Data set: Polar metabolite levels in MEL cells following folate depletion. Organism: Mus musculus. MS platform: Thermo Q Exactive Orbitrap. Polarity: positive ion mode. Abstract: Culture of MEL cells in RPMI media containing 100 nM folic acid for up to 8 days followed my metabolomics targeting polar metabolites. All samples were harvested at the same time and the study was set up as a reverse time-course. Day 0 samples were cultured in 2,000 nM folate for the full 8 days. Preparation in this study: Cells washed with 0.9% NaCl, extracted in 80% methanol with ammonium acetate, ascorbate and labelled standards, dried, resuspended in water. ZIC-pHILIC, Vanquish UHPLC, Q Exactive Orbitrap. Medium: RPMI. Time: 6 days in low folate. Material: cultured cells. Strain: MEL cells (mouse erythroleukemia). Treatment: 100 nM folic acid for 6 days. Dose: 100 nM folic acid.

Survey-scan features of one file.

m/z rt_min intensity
780.552 1.65 1.0e7
834.598 1.65 9.0e6
766.536 1.65 8.9e6
740.521 1.65 4.9e6
792.588 1.65 4.8e6
766.572 1.65 3.5e6
830.568 1.65 3.3e6
84.285 1.65 3.3e6
804.552 1.65 2.7e6
778.536 1.65 2.4e6
738.506 1.65 2.4e6
724.526 1.65 2.4e6
820.618 1.65 2.1e6
818.604 1.65 1.7e6
149.023 1.65 1.6e6
752.555 1.65 1.3e6
722.509 1.65 1.2e6
82.955 1.65 9.9e5
89.842 1.65 9.7e5
84.283 1.65 8.7e5
796.581 1.65 8.1e5
391.284 1.65 1.1e7
760.583 1.67 1.4e8
732.552 1.67 9.0e7
758.567 1.67 7.1e7
786.598 1.67 6.8e7
784.583 1.67 3.1e7
706.536 1.67 2.9e7
704.521 1.67 1.6e7
730.537 1.67 1.4e7
718.573 1.67 1.4e7
810.597 1.67 1.3e7
746.568 1.67 1.2e7
744.589 1.67 9.9e6
678.505 1.67 9.7e6
794.602 1.67 9.1e6
756.552 1.67 9.0e6
436.341 1.67 8.6e6
772.583 1.67 8.5e6
768.588 1.67 8.5e6
770.603 1.67 8.0e6
84.509 1.67 6.6e6
718.537 1.67 5.1e6
796.618 1.67 4.8e6
81.394 1.67 4.3e6
744.552 1.67 3.9e6
774.597 1.67 3.7e6
754.536 1.67 3.3e6
768.549 1.67 3.2e6
814.630 1.67 3.2e6
84.620 1.67 2.9e6
720.551 1.67 2.6e6
750.538 1.67 2.1e6
742.573 1.67 2.0e6
770.566 1.67 1.8e6
81.505 1.67 1.8e6
800.614 1.67 1.5e6
716.556 1.67 1.4e6
84.396 1.67 1.3e6
728.521 1.67 1.3e6
87.175 1.67 1.3e6
87.511 1.67 1.3e6
752.521 1.67 1.2e6
690.541 1.67 1.2e6
733.589 1.67 1.0e6
702.506 1.67 1.0e6
798.597 1.67 9.8e5
791.539 1.67 8.9e5
86.951 1.67 8.8e5
746.604 1.70 2.4e7
772.619 1.70 7.9e6
692.557 1.70 4.4e6
692.521 1.70 2.1e6
776.580 1.70 1.8e6
742.535 1.70 1.7e6
792.551 1.70 1.4e6
78.503 1.70 1.2e6
837.616 1.70 1.2e6
716.521 1.70 1.1e6
399.250 1.72 2.0e7
701.557 1.72 1.2e6
462.414 1.72 9.6e5
775.638 1.72 9.4e5
743.577 1.72 9.0e5
472.339 1.72 8.9e5
726.540 1.72 8.1e5
444.308 1.73 6.5e6
434.383 1.73 9.8e5
393.285 1.74 3.8e7
376.259 1.74 7.8e6
436.399 1.74 3.3e6
408.368 1.74 2.7e6
703.573 1.74 2.7e6
811.665 1.74 1.3e6
450.351 1.74 1.2e6
650.438 1.74 8.3e5
421.316 1.75 2.0e7
449.348 1.77 3.9e6
774.633 1.79 2.2e6
704.579 1.79 1.1e6
391.341 1.79 9.8e5
530.287 1.79 9.3e5
343.187 1.79 8.5e5
304.175 1.82 8.9e5
570.354 1.82 8.1e5
299.161 1.82 3.1e6
84.507 1.84 1.8e6
344.219 1.84 1.4e6
524.371 1.84 7.3e6
480.308 1.86 9.3e5
522.355 1.89 9.4e6
544.339 1.89 9.2e5
228.149 1.89 8.5e5
520.338 1.89 8.1e5
483.363 1.91 9.4e5
510.392 1.91 8.0e5
508.376 1.92 1.9e6
236.149 1.94 1.1e6
496.339 1.94 1.8e7
264.180 1.94 8.1e5
217.107 1.96 1.9e6
288.289 1.96 1.2e6
113.060 1.96 1.0e6
219.122 1.96 8.8e5
262.164 1.96 8.2e5
482.360 1.96 3.3e6
251.185 1.96 8.7e5
230.211 1.98 1.0e7
225.196 1.98 5.0e6
275.269 1.98 4.1e6
494.324 1.98 2.0e6
468.308 1.98 1.8e6
272.131 1.98 1.3e6
163.133 1.98 9.1e5
318.190 2.01 1.9e6
290.159 2.01 1.2e6
220.133 2.01 9.3e5
482.324 2.01 8.2e5
306.190 2.01 9.4e5
216.196 2.03 1.8e6
476.306 2.03 8.1e5
813.682 2.06 1.3e6
432.280 2.06 1.1e6
244.190 2.08 6.1e6
289.248 2.08 5.8e6
226.180 2.08 3.6e6
388.254 2.10 1.3e6
286.164 2.10 1.2e6
300.289 2.13 1.0e6
344.227 2.13 1.4e6
135.102 2.15 1.0e6
156.138 2.15 9.8e5
300.201 2.18 1.9e6
278.196 2.18 1.2e6
290.196 2.18 9.3e5
239.149 2.20 5.6e6
256.175 2.20 2.9e6
243.099 2.20 1.3e6
284.197 2.20 1.5e6
284.206 2.20 1.3e6
118.086 2.22 5.3e6
192.159 2.22 4.8e6
239.139 2.22 1.0e6
240.180 2.30 2.1e6
195.123 2.32 1.2e7
212.149 2.32 1.1e6
332.331 2.42 6.2e6
114.091 2.42 1.7e6
360.362 2.42 1.0e6
226.084 2.54 2.8e6
181.026 2.54 2.5e6
198.052 2.54 1.2e6
151.096 2.69 7.8e6
168.123 2.69 2.8e6
196.154 2.69 1.4e6
124.087 2.71 1.1e6
298.096 2.81 2.9e6
130.086 2.81 2.4e6
253.191 2.86 1.1e6
280.175 2.86 1.0e6
123.055 2.88 3.6e6
202.180 2.93 2.5e6
123.055 3.05 2.6e7
268.175 3.13 1.4e6
170.092 3.15 2.2e6
355.063 3.22 3.3e6
239.175 3.27 2.0e6
124.087 3.57 1.4e6
232.154 3.62 9.0e5
170.081 3.66 3.0e7
152.071 3.66 1.4e6
118.123 3.66 1.2e6
271.074 3.74 1.6e6
168.066 3.81 2.0e6
150.112 3.83 1.3e6
124.087 4.18 1.3e6
139.123 4.30 1.9e6
136.062 4.37 1.5e6
134.027 4.37 1.3e6
88.076 4.37 1.0e6
